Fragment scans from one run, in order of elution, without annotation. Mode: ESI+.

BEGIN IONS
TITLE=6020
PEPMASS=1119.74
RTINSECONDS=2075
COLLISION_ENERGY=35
485.63 95
531.37 15
665.46 15
768.25 100
907.79 30
953.28 60
1013.72 54
1035.10 41
END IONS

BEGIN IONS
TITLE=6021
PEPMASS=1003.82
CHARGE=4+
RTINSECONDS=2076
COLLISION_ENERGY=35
695.23 26
797.41 99
835.31 38
864.55 28
874.95 56
957.68 81
1346.02 100
1970.89 28
END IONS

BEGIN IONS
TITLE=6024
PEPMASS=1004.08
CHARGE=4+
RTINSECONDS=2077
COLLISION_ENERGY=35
627.29 26
763.52 100
957.10 20
985.47 44
1136.61 40
1236.67 39
1302.84 26
1403.45 90
END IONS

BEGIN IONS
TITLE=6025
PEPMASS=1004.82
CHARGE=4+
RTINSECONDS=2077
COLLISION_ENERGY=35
308.16 18
518.11 29
557.39 67
609.45 22
758.37 31
802.33 41
823.27 43
837.42 54
942.05 36
943.04 23
958.52 100
982.30 33
1055.43 83
1102.27 26
1136.59 67
1142.58 22
1171.32 34
1193.76 65
1206.58 34
1207.43 35
1242.19 21
1305.77 24
END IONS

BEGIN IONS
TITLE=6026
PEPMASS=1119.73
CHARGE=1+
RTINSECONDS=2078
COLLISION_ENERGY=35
535.15 45
553.32 25
812.27 21
873.51 25
910.22 12
956.30 100
END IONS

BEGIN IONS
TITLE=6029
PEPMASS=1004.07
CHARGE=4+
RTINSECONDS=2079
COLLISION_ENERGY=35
502.43 6
565.38 13
680.58 2
750.38 11
810.24 24
834.30 13
839.38 4
865.61 16
908.31 11
942.30 19
957.87 23
986.12 17
1161.68 7
1185.22 100
1218.66 5
1241.11 33
1379.46 9
1939.75 4
END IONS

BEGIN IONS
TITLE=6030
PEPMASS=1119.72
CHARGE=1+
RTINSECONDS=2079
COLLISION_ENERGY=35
487.81 12
535.15 32
651.86 26
683.30 30
834.79 81
971.64 67
990.08 76
1073.61 100
1082.94 46
END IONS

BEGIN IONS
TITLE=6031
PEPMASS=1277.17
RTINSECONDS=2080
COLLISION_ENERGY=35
431.37 39
624.21 62
872.57 28
940.50 12
1174.78 71
1223.23 100
1241.43 10
END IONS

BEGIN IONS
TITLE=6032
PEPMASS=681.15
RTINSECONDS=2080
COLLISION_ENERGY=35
260.08 5
314.12 14
329.09 100
352.99 4
END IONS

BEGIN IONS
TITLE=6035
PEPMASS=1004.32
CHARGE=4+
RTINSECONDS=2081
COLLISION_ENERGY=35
685.34 33
704.29 29
761.29 22
842.27 21
934.61 42
936.19 100
943.36 58
958.31 17
969.26 48
986.48 18
987.22 70
1055.23 48
1550.67 30
END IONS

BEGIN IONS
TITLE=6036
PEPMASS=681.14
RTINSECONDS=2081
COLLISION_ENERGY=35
260.14 5
314.06 18
329.11 100
352.99 4
END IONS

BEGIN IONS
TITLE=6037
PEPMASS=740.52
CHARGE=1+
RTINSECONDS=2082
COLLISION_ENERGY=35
599.36 100
END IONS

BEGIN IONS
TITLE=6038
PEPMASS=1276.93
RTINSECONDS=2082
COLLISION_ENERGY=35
952.31 67
1124.22 100
1214.40 14
1253.58 45
END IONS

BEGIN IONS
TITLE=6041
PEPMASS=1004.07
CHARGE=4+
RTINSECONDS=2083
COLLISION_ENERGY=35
767.27 20
812.32 14
842.75 52
906.90 21
984.89 31
987.63 6
1101.01 100
1138.84 15
1161.01 11
1232.52 72
1317.50 22
1911.63 30
END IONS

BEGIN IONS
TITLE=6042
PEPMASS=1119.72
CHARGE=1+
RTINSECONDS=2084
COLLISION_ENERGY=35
680.12 100
END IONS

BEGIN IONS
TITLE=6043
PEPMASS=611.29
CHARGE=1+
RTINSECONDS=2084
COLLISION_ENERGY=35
195.08 17
196.18 10
236.25 8
237.32 7
365.16 8
366.24 13
367.19 10
368.13 7
369.24 7
370.27 11
397.21 37
398.22 74
399.23 85
436.12 7
437.16 10
438.19 11
448.24 30
449.33 93
450.24 100
578.36 8
579.28 43
593.22 7
END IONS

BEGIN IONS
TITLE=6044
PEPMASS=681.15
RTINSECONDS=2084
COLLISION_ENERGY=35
260.18 6
313.55 4
314.24 17
329.11 100
353.07 4
END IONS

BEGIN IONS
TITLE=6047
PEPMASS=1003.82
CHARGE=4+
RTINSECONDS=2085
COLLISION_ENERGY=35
680.52 27
689.98 32
748.09 28
757.37 19
771.31 38
866.04 58
944.28 81
1063.31 100
1117.89 59
1133.29 48
1242.11 72
1643.80 35
END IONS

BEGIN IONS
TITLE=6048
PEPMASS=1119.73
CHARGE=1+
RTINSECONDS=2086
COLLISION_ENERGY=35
534.85 20
762.17 69
780.15 22
793.38 45
800.71 24
915.44 47
921.66 15
945.55 56
1010.72 100
1075.51 17
1101.45 42
END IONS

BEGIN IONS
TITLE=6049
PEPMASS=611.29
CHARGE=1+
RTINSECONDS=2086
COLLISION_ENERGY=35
195.07 14
196.17 7
236.12 7
237.38 6
365.22 6
366.22 9
367.30 12
368.24 6
369.24 6
370.24 7
397.25 38
398.26 69
399.19 87
436.18 9
437.14 10
438.18 12
448.16 25
449.20 75
450.15 100
578.33 8
579.33 42
594.16 5
END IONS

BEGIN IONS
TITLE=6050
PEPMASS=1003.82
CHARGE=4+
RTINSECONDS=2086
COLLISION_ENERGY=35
544.69 15
900.46 43
1828.44 100
1936.56 20
END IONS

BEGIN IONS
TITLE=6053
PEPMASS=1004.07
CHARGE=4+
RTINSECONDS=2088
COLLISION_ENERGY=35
685.03 27
761.40 15
823.15 32
842.05 100
871.99 55
889.35 24
903.83 33
949.48 87
973.16 65
1007.62 61
1395.31 67
END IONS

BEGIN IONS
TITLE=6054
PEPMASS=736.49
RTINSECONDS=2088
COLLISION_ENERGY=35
595.42 100
END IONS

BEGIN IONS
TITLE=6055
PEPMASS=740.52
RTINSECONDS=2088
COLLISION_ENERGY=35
599.49 100
END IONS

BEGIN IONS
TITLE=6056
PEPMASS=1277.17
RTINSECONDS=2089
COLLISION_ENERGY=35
611.28 13
896.93 16
910.49 34
919.77 100
1084.73 33
1116.68 13
1159.40 92
END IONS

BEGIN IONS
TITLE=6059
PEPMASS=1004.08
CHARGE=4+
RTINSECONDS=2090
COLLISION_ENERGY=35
465.07 12
650.11 33
837.65 76
888.83 8
894.34 25
943.55 67
976.46 25
1019.55 18
1080.45 23
1113.57 13
1114.20 23
1235.11 20
1261.96 100
1439.50 34
END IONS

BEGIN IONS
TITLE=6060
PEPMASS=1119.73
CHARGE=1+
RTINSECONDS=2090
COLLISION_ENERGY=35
650.27 100
768.37 20
856.25 63
945.12 91
967.07 34
972.42 98
1011.33 52
1021.60 27
END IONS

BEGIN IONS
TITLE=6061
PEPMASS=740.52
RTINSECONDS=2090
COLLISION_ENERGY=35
599.36 100
END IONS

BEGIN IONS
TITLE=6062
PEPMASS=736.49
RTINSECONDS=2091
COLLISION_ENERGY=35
595.36 100
END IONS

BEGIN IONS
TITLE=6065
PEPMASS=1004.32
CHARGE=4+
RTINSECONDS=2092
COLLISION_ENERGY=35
525.25 27
755.32 34
757.45 29
885.97 74
889.37 56
957.76 100
968.56 34
984.65 47
986.32 51
1050.03 76
1063.78 25
1277.58 11
1451.74 25
1529.89 28
1646.90 21
END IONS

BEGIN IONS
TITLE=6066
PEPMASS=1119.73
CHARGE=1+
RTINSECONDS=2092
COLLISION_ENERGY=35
768.71 32
817.98 100
939.15 46
1073.80 52
1101.34 42
END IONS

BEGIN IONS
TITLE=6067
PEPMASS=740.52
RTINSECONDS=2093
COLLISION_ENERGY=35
599.40 100
END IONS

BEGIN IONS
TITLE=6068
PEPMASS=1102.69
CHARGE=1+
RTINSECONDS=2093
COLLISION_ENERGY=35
338.98 14
340.23 5
485.22 26
486.22 28
504.43 7
514.23 5
607.20 8
608.41 12
647.45 26
648.31 37
665.29 58
666.30 100
746.25 6
835.35 5
874.61 6
891.38 8
892.31 16
971.30 7
989.12 5
1044.36 31
1074.35 5
1084.52 65
END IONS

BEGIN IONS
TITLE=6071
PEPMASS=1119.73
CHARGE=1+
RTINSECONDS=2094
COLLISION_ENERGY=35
651.52 32
830.22 100
989.36 48
END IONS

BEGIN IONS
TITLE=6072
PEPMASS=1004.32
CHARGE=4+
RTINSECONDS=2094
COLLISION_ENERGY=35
556.59 33
659.07 32
680.17 28
747.01 17
769.32 16
777.64 26
929.87 47
944.64 36
945.88 8
958.02 48
959.10 12
976.46 100
982.66 61
986.37 17
1049.95 32
1063.42 15
1241.36 12
END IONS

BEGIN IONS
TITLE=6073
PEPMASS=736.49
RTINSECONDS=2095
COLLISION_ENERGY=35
595.32 100
END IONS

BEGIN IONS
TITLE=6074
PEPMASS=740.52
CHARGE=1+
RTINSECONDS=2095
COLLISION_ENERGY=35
599.39 100
END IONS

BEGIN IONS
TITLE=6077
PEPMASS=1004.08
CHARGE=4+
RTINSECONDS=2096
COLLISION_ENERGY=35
680.05 45
888.73 34
899.71 19
900.35 44
945.26 46
946.32 37
1063.50 100
1893.76 46
END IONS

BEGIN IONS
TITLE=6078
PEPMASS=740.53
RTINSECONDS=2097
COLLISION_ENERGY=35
599.37 100
END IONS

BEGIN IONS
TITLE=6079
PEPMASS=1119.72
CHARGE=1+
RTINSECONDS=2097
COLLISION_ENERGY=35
535.25 81
631.49 100
841.49 22
END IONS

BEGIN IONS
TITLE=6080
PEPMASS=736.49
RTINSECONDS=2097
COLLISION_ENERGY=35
595.38 100
END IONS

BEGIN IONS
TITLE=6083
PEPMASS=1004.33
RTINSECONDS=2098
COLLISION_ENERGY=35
514.59 21
555.64 19
700.63 100
824.23 27
944.63 98
960.12 43
END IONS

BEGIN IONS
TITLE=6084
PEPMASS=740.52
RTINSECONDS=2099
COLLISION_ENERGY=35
599.46 100
END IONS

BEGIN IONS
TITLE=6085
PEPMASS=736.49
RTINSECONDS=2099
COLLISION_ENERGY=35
594.83 5
595.44 100
END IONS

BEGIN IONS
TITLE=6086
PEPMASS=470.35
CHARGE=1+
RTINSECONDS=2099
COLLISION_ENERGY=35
286.98 40
298.31 21
301.25 100
302.29 91
303.15 50
319.43 24
330.14 24
330.95 34
339.31 46
342.28 62
388.93 39
398.96 65
407.20 36
412.42 19
422.22 26
425.14 21
426.34 34
429.23 87
440.11 33
448.00 43
452.12 37
452.89 31
END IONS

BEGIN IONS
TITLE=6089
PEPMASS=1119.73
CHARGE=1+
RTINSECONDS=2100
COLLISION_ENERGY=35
439.55 17
535.38 29
732.17 100
862.89 13
980.25 27
END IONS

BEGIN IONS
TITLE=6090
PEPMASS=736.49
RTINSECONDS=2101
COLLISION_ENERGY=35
595.38 100
END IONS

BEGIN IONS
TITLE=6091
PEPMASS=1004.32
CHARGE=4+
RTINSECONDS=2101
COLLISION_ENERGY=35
495.17 36
571.42 95
866.19 79
885.14 100
986.52 36
1303.93 15
END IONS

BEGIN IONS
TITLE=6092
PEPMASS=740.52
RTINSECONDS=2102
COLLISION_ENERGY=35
599.46 100
END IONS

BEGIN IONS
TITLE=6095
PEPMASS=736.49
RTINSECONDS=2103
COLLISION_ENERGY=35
595.41 100
END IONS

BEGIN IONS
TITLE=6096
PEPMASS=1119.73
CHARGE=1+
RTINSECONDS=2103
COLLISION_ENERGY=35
668.20 38
810.42 49
956.09 72
972.73 13
1101.83 100
END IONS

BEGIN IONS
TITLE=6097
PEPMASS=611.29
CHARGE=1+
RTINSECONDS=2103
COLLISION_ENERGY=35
195.12 12
196.20 10
197.19 5
236.15 6
237.23 6
365.21 6
366.21 8
367.17 12
368.20 5
370.25 9
397.19 31
398.21 65
399.33 82
436.17 6
437.19 8
438.21 15
448.22 24
449.26 69
450.21 100
578.16 5
579.24 43
593.24 6
END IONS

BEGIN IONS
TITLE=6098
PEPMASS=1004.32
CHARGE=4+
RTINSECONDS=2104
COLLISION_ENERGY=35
650.21 30
723.62 76
759.19 44
771.85 23
783.03 65
837.77 25
842.05 11
933.40 18
945.76 18
979.98 11
1100.52 100
1170.49 66
END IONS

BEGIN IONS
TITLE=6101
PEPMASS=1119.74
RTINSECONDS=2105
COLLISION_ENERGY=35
485.18 100
636.12 18
653.63 13
679.28 13
827.33 22
828.62 14
882.20 31
939.48 22
957.47 44
END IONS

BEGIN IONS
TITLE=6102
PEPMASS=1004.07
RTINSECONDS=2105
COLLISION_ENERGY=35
931.47 100
END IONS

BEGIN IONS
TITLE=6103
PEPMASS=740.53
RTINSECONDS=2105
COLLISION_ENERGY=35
599.39 100
END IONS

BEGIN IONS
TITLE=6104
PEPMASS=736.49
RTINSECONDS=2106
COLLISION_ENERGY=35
595.38 100
END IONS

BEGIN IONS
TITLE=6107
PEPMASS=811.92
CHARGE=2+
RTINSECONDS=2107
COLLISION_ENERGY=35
666.22 10
666.91 9
680.20 25
680.98 47
722.62 6
723.56 11
728.12 4
728.99 5
736.64 34
737.44 100
738.48 4
788.95 28
793.67 5
794.29 6
1066.67 7
1067.45 6
1164.59 7
1165.60 13
1166.57 11
1167.51 4
1222.71 6
1223.62 7
END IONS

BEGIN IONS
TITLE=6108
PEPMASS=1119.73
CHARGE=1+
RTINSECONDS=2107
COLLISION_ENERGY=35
489.15 79
845.06 52
921.46 100
957.40 68
972.32 79
1083.58 36
END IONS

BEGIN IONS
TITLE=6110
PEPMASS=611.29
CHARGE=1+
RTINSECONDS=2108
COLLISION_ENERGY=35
195.17 12
196.24 7
236.28 4
237.17 4
365.20 7
366.40 9
367.29 10
368.25 7
369.21 8
370.27 5
397.25 41
398.25 69
399.20 83
436.14 4
437.20 12
438.24 9
448.22 19
449.21 68
450.20 100
579.23 45
593.33 4
594.15 4
END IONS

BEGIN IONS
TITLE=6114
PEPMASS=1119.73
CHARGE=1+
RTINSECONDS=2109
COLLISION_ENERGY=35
601.97 26
707.31 25
795.38 44
829.95 33
908.89 100
958.50 11
975.56 20
1101.19 73
END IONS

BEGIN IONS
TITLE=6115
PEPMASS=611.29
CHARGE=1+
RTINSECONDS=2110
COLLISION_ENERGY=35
195.12 11
196.21 9
197.23 3
236.23 7
237.29 4
365.18 4
366.20 9
367.19 8
368.20 6
369.15 4
370.27 7
397.20 26
398.27 53
399.24 71
436.19 5
437.20 11
438.24 10
448.20 18
449.23 60
450.17 100
578.14 5
579.23 34
END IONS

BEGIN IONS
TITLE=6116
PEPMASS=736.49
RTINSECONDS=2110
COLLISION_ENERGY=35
595.31 100
END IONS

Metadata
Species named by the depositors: Spinacia oleracea
Mass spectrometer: LTQ-FT (Thermo Fisher Scientific)
Sample: cultivar: Kanaji; tissue: leaf; organism: Spinacia oleracea
Data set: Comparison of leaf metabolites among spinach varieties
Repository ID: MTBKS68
